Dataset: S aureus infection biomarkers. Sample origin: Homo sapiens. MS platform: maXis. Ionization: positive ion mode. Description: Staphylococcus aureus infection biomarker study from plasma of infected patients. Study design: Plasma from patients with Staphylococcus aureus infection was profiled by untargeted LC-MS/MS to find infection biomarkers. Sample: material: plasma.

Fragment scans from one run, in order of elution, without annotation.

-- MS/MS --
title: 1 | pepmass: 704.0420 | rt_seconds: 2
mz,Abund
643.9377,12
644.0117,100
645.0124,12
646.0128,6

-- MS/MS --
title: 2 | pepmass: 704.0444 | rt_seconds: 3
mz,Abund
644.0146,100
644.9793,6
645.0164,11
685.9517,5

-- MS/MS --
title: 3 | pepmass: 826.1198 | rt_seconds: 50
mz,Abund
146.0599,4
188.0705,46
189.0753,6
205.0972,9
622.0284,100
623.0307,14

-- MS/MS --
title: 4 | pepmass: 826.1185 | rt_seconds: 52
mz,Abund
146.0587,3
188.0701,41
189.0730,5
205.0974,10
540.0111,3
622.0285,100
623.0308,13
624.0328,3

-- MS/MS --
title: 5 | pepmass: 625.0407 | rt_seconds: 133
mz,Abund
331.9538,3
351.9612,3
393.9721,3
413.9785,3
415.9778,3
455.9906,4
475.9935,3
477.9926,6
540.0076,16
541.0096,4
558.0200,6
622.0328,100
623.0367,34

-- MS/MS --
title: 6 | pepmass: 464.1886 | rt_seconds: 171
mz,Abund
103.0562,2
127.0504,2
181.0631,4
199.0734,17
213.0918,100
214.0410,2
214.0940,12
220.0607,3
337.1980,2

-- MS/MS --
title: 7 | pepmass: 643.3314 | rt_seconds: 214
mz,Abund
384.9353,4
468.3124,13
469.3314,6
540.0012,4
602.0211,7
625.3268,6
643.3350,100

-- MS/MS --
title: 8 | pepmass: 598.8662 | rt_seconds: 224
mz,Abund
83.0512,10
100.1116,9
167.0754,5
201.0050,8
201.0455,100
202.0485,23
203.0416,24
242.0773,6
282.0655,4
299.1342,4
305.0274,4
316.1369,5
329.0708,8
465.0666,4

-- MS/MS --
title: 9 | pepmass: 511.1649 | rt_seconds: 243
mz,Abund
175.0437,6
193.0523,12
211.0615,10
265.0783,2
267.0921,3
275.0599,24
276.0642,3
293.0684,100
294.0727,16
311.0778,21
312.0829,4
316.0854,3

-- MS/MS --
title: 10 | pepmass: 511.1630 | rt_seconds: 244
mz,Abund
131.0018,2
159.1087,3
175.0429,11
193.0564,8
208.0993,2
211.0647,11
229.0570,2
259.0787,3
267.0876,3
275.0618,21
276.0589,4
293.0693,100
294.0710,15
311.0793,21
312.0867,4
313.0707,3
316.0840,2
508.2965,4

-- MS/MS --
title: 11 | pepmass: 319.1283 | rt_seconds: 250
mz,Abund
91.0514,5
156.0691,6
170.0891,6
182.1038,5
199.0872,5
202.1013,5
211.1223,6
213.1018,62
214.1048,9
241.0976,100
242.0980,11
301.1205,9

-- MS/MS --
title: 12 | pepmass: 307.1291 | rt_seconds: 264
mz,Abund
98.9824,5
160.0508,3
167.0521,3
169.0474,5
183.0589,4
201.1013,24
202.1152,3
219.1685,4
220.0677,5
220.1776,3
225.1036,3
229.0964,100
230.0993,9
257.1009,3
275.0947,10

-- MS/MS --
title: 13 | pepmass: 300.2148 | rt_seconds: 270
mz,Abund
100.0749,42
128.0695,100
129.0716,7
130.0712,2
142.0867,81
188.0905,26
189.0940,3
211.1216,4
212.1344,4
240.1278,2
247.0901,2
254.2148,12
271.1390,2
300.2173,4

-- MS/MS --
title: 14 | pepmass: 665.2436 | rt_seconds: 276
mz,Abund
101.0240,5
161.0731,4
161.1104,3
162.0548,5
172.0719,4
173.0704,5
187.0868,10
188.0697,73
189.0748,12
189.1063,5
205.0953,20
206.0980,5
215.0819,4
232.0850,14
233.0899,43
234.0967,6
243.1133,5
255.1201,4
269.0875,12
287.1409,6
291.1002,28
297.0817,4
315.0964,80
315.1346,100
316.0988,15
316.1336,20
317.1350,8
333.1097,14
334.1101,4
425.1317,10
443.1461,18
465.1663,4
511.1952,4
528.1993,4
529.2083,5
622.0255,17

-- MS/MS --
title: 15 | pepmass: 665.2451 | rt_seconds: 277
mz,Abund
148.0660,3
162.0525,4
163.0879,4
172.0763,5
187.0879,11
188.0704,34
189.0703,8
189.1023,4
191.0853,4
205.0988,27
206.1002,5
215.0825,6
232.0856,18
233.0925,71
234.0944,10
241.0999,4
269.0916,10
269.1298,3
287.1406,4
291.0968,16
292.1023,5
297.0865,9
315.0981,84
315.1338,100
316.1045,14
316.1347,23
333.1092,14
334.1136,6
341.1139,7
425.1361,6
443.1436,19
444.1544,4
512.2142,3
529.2032,4
530.2110,4
622.0259,4

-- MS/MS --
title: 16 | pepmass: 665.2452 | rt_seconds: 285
mz,Abund
101.0236,13
188.0698,72
190.0887,10
205.0957,31
215.0794,10
229.0920,8
231.1187,9
232.0828,26
233.0910,64
234.0932,15
241.0994,10
269.0913,10
273.0856,10
291.0975,23
297.0847,10
297.1214,11
315.0997,100
315.1315,97
316.1023,21
316.1391,15
317.1107,14
333.1118,16
340.1280,9
341.1176,12
425.1289,27
426.1425,10
443.1434,36
444.1491,13
467.2021,9
511.2014,26
512.1793,9
528.2031,13
529.2093,29
530.2012,11
622.0377,14
631.2368,8

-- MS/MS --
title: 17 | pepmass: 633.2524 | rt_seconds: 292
mz,Abund
131.0903,3
148.1253,3
149.1282,3
190.0838,9
226.1040,3
271.1121,3
271.1486,4
283.1414,3
284.1362,3
285.1185,4
299.1364,100
300.1421,13
315.1269,5
316.1359,4
317.1059,4
326.1242,3
327.1304,7
328.1247,3
340.9302,3
411.1548,4
427.1481,15
428.1570,5
429.1624,10
430.1771,4
476.2278,3

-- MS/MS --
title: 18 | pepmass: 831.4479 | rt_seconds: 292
mz,Abund
120.0800,18
129.1015,9
137.0764,6
159.0919,14
168.9480,6
183.1127,5
187.1454,44
199.0157,5
215.1386,44
217.1337,17
219.1462,11
240.0989,6
245.1257,10
246.1329,7
247.1046,5
247.1440,13
249.1205,10
254.1595,7
272.1710,13
277.1121,15
283.2423,5
328.2206,7
329.2223,6
343.2079,100
344.2097,12
356.1945,6
357.1784,5
358.2144,11
376.1928,10
408.2311,7
427.2851,6
484.2228,5
506.2907,5
591.2794,5
604.3519,6
632.2994,5

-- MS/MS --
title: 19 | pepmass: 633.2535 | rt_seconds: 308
mz,Abund
161.1335,3
163.0846,4
167.0807,3
188.0715,3
190.0862,8
205.0992,6
226.0666,3
226.1142,3
229.0768,3
240.1204,3
254.1198,3
255.1131,13
273.1152,3
283.1124,15
284.1116,10
285.1139,3
286.1342,5
289.1187,3
291.1023,3
299.1374,100
300.1393,27
301.1177,21
315.1365,6
317.1046,6
327.1346,5
347.1220,3
399.1505,5
412.1454,3
425.1442,3
427.1568,7
428.1559,5
429.1661,3
430.1991,3
440.2861,3
443.1487,4
633.2530,28

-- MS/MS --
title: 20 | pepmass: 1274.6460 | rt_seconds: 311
mz,Abund
101.0710,18
119.0776,8
129.1015,32
136.0746,10
159.0930,8
195.0769,13
226.1200,17
230.1126,99
231.1164,15
237.1264,9
240.1015,8
242.1872,12
245.0746,10
247.1387,15
257.1263,16
265.1189,9
354.1718,16
358.1715,100
359.1702,9
373.1320,8
462.2170,42
463.2200,14
469.2046,20
575.3071,25
576.3059,9
583.2824,10
598.2422,13
674.3801,12
675.3691,9
709.2827,8
729.2780,18
730.2903,12
761.3992,23
762.3948,12
874.4892,29
875.4938,10

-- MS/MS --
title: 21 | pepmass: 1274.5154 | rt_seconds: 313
mz,Abund
101.0703,14
129.1009,21
136.0737,9
159.0883,10
195.0783,13
217.0808,9
226.1176,18
230.1122,100
231.1160,13
242.1817,14
245.0810,13
247.1397,13
249.1356,8
257.1202,9
337.1526,8
341.1403,17
354.1776,24
358.1702,78
359.1683,19
462.2209,44
463.2204,9
469.2061,20
575.3002,36
583.2823,9
598.2436,16
599.2413,8
633.2450,13
674.3705,9
711.3392,10
729.2802,14
761.4003,37
762.4095,15
826.3696,10
874.4846,16
875.4846,10
1086.4607,9

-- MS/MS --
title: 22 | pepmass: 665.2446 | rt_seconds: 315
mz,Abund
101.0728,8
120.0784,17
129.1033,13
162.0525,9
172.0784,13
187.1075,12
188.0707,51
189.1057,12
205.0912,16
215.0993,8
226.1028,8
229.0992,16
232.0854,11
233.0907,45
240.1262,15
257.0896,11
269.0875,9
291.0898,19
299.1356,40
313.1563,8
314.1082,9
314.1308,11
315.0937,100
315.1318,66
316.1072,21
316.1357,20
317.0993,8
333.1049,22
443.1382,12
467.2073,13
511.1982,17
512.2006,12
528.1979,15
529.2097,21
587.2086,12
622.0289,21

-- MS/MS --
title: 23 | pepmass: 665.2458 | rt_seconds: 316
mz,Abund
120.0784,11
129.1013,17
162.0569,10
187.0882,13
188.0699,63
189.0862,10
190.0840,9
205.0936,19
215.0786,11
229.0944,21
231.1095,19
232.0839,12
233.0948,50
240.1345,13
255.1051,14
269.0913,16
287.0970,9
297.0876,17
299.1383,44
300.1517,13
301.1129,10
313.1473,10
315.0974,100
315.1353,75
316.1311,22
341.1064,16
443.1551,10
467.2083,14
483.1635,9
511.1996,34
512.1974,11
528.2001,23
529.2054,42
569.1956,14
587.2148,37
622.0349,28

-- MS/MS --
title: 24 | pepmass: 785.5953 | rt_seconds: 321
mz,Abund
120.0803,6
129.1010,5
149.1307,6
159.0847,5
161.1315,4
179.1090,4
181.1219,4
184.0733,100
185.0535,4
185.0763,6
186.0783,4
187.1060,5
187.1488,7
196.1387,6
215.0969,3
226.1169,4
310.1780,4
321.2553,6
339.2708,10
357.2759,63
358.2826,22
459.3331,4
477.1325,4

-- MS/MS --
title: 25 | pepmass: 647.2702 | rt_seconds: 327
mz,Abund
136.0756,6
187.0819,7
188.0702,6
190.0871,10
194.1132,5
205.0990,5
235.1182,5
243.1077,6
245.1299,5
255.1143,16
271.1093,5
271.1441,9
273.1354,6
282.1265,5
283.1167,5
286.1296,12
299.0936,8
299.1389,100
300.1482,21
301.1288,7
313.1216,7
315.1064,5
327.1358,12
329.1491,7
331.1307,9
337.1473,5
375.0178,5
383.1587,8
413.1737,5
414.1702,6
425.1650,8
441.1631,14
443.1810,18
494.5130,5
530.6247,6
647.2690,16

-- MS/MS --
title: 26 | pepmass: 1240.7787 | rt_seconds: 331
mz,Abund
86.0959,5
120.0776,16
129.0994,7
136.0735,20
141.0997,12
159.0789,5
169.0977,41
173.0914,9
187.1044,7
191.1025,6
216.0991,11
230.1102,9
234.1279,5
247.1434,5
251.1028,5
252.1078,5
270.1445,15
287.1362,10
288.1555,100
289.1591,17
311.1359,7
311.1673,8
382.1999,5
383.1958,6
398.2063,8
399.1962,6
400.2165,9
416.2077,17
422.2072,13
440.2161,28
441.2193,5
529.2672,7
742.3314,5
816.4105,7
858.3461,5
1240.7703,6

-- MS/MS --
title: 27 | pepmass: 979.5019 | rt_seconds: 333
mz,Abund
101.0686,14
120.0806,66
129.1035,24
130.0506,16
136.0746,61
147.0771,40
169.0935,12
173.1287,9
201.1254,11
216.0975,28
223.1085,15
229.1160,14
230.1136,16
234.1254,17
240.1378,9
248.1248,53
254.1479,8
269.1297,8
270.1452,26
283.1374,15
287.1370,8
297.1541,9
311.1376,10
312.1503,9
330.1734,9
365.1827,8
376.1776,8
379.1535,12
383.1933,9
398.2036,29
400.2213,9
416.2149,100
417.2155,26
440.2137,23
441.2116,9
702.3433,12

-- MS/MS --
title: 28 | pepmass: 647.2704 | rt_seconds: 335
mz,Abund
115.0396,2
190.0856,7
205.0993,6
207.1115,3
229.0945,2
255.1126,7
256.1150,2
271.1054,3
271.1433,3
273.1230,2
283.1059,4
285.1224,4
286.1306,5
287.1366,3
299.1386,100
300.1422,19
301.1187,8
317.1113,2
326.1239,4
327.1342,9
328.1358,2
329.1492,5
331.1279,3
411.1522,2
413.1680,4
441.1646,12
442.1725,3
443.1815,11
647.2709,19

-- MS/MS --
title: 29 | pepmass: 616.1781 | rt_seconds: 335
mz,Abund
184.0691,2
213.0036,1
475.9900,2
498.1473,4
543.1731,2
555.1733,2
557.1633,46
558.1689,11
559.1675,5
597.1860,1
614.1819,5
616.1769,100

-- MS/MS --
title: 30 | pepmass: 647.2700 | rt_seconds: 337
mz,Abund
115.0380,3
120.0799,2
136.0734,2
148.0726,4
187.0909,3
190.0862,4
205.0968,6
233.0904,2
239.1166,2
255.1118,12
271.1397,2
283.1096,4
285.1230,4
286.1269,6
287.1359,3
299.1385,100
300.1457,16
301.1190,6
301.1478,5
313.1562,5
317.1100,3
326.1248,4
327.1309,9
328.1322,2
329.1531,2
331.1308,2
383.1621,2
411.1534,3
413.1704,2
441.1663,9
443.1829,9
444.1829,3
515.2235,3
647.2695,15

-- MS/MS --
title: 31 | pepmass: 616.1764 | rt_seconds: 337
mz,Abund
299.1445,1
498.1492,2
499.1504,2
540.0133,1
543.1487,1
544.1573,2
555.1748,2
556.1799,1
557.1632,46
558.0898,1
558.1663,21
559.1642,3
614.1776,5
616.1755,100

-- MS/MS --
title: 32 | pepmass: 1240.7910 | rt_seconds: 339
mz,Abund
120.0792,23
129.0995,10
136.0740,20
141.1004,12
147.0768,7
169.0973,30
170.1032,7
171.1123,6
187.1102,5
219.1471,5
225.1261,6
230.1142,5
234.1198,5
248.1234,10
251.1005,5
269.1271,5
270.1451,20
276.1299,5
287.1318,5
288.1577,100
289.1632,12
297.1604,5
361.1793,5
375.2023,5
398.1647,5
398.2008,7
399.2018,7
400.2089,6
416.2151,29
417.2204,9
422.2097,6
440.2146,23
441.2224,9
539.2631,7
574.2982,5
594.2589,5

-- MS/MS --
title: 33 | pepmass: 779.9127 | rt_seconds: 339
mz,Abund
84.0427,13
102.0523,9
110.0694,8
120.0692,9
129.1001,12
130.0602,6
136.0726,10
159.0663,8
159.0901,13
173.0939,5
184.0294,6
184.0731,100
185.0967,6
186.0840,7
201.1253,8
207.1139,14
224.0713,7
240.1331,8
244.0881,5
258.1109,7
281.2075,6
282.1534,6
283.1499,5
310.1849,8
315.1329,6
337.1939,5
772.3818,8
777.3340,6

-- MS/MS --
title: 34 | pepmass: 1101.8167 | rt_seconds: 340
mz,Abund
101.0700,7
120.0793,48
129.1015,13
130.0476,14
136.0743,48
147.0759,28
169.0966,16
173.1262,6
187.1064,7
201.1201,10
212.0986,6
216.0987,13
219.1484,10
229.1170,7
230.1121,18
234.1225,7
248.1239,52
251.0998,7
270.1448,18
283.1417,7
288.1571,11
297.1559,6
311.1714,8
330.1780,7
398.2003,23
416.2140,100
417.2173,21
422.1995,13
440.2117,23
441.2119,6
544.2723,9
556.2631,7
702.3399,13
703.3458,7
815.4258,8
944.4756,7

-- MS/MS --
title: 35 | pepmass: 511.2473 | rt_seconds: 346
mz,Abund
98.9889,6
116.9959,7
161.1301,22
175.0060,4
194.0230,4
213.0401,4
215.0710,5
233.0763,4
237.1185,4
245.0846,19
251.0943,30
252.1016,5
258.9914,4
263.0945,6
267.1002,4
269.1092,6
280.0180,4
281.1031,11
285.0487,4
299.0565,4
299.1146,100
300.1195,13
317.1270,8
322.1335,4
323.1221,6
341.1370,22
342.1341,6
373.1630,6
451.2177,20
467.1791,5
469.1739,7
469.2262,78
470.2281,16
471.2335,4
473.1911,4
491.2122,5

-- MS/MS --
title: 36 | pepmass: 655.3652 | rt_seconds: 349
mz,Abund
169.1828,5
337.2095,7
339.1780,100
340.1843,21
373.1603,7
616.1895,11
617.1951,9

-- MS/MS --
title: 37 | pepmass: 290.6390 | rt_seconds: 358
mz,Abund
91.0555,7
98.9797,8
103.0565,7
104.1049,9
124.9989,6
131.0471,5
131.0834,9
145.0992,35
149.0093,6
173.0516,6
173.0960,100
174.1025,7
184.0708,20
190.9585,8
198.9642,5
201.0932,5
214.9613,5
216.9763,18

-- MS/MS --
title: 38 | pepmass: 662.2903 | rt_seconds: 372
mz,Abund
115.0387,5
148.0743,3
190.0850,6
205.0962,6
207.1149,2
217.0952,2
255.1113,13
256.1191,3
271.1058,3
281.1303,2
283.1048,5
299.1345,4
300.1448,5
301.1505,3
311.1374,2
313.1536,100
314.1565,20
315.1339,7
329.1484,5
331.1248,3
340.1454,4
341.1500,8
383.1566,4
425.1715,3
427.1807,6
455.1820,10
456.1779,3
457.1974,10
458.1971,3
529.2404,3
662.2885,10

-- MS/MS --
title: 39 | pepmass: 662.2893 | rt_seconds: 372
mz,Abund
115.0380,3
184.0740,3
187.0857,3
188.0724,3
189.1013,3
190.0846,4
205.0964,9
227.1203,2
241.0971,3
243.1107,3
255.1131,16
256.1181,3
271.1422,3
283.1077,4
287.1390,3
298.1330,3
299.1001,3
299.1383,3
300.1461,9
301.1483,5
313.1543,100
314.1570,23
315.1332,8
331.1257,3
340.1441,5
341.1490,10
342.1543,4
383.1536,3
395.1595,3
425.1697,3
427.1848,6
428.1910,3
455.1837,12
456.1917,3
457.1977,10
458.2031,4

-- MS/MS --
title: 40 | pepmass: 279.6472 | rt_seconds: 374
mz,Abund
86.0976,14
98.9802,8
104.1061,28
112.9907,9
118.9175,10
124.9994,55
128.9821,6
130.9994,16
135.9236,4
136.9315,17
146.9944,5
149.0114,6
151.0142,4
154.9421,6
162.9465,8
163.0151,4
165.0076,6
166.0629,9
172.9542,18
179.0213,4
180.9572,10
181.0259,21
184.0732,100
185.0808,4
189.0448,7
190.9624,29
192.9603,5
193.0340,4
198.9682,19
201.0411,4
208.9724,4
216.9783,47
220.9671,4
228.9807,9
240.0986,24
257.1002,8
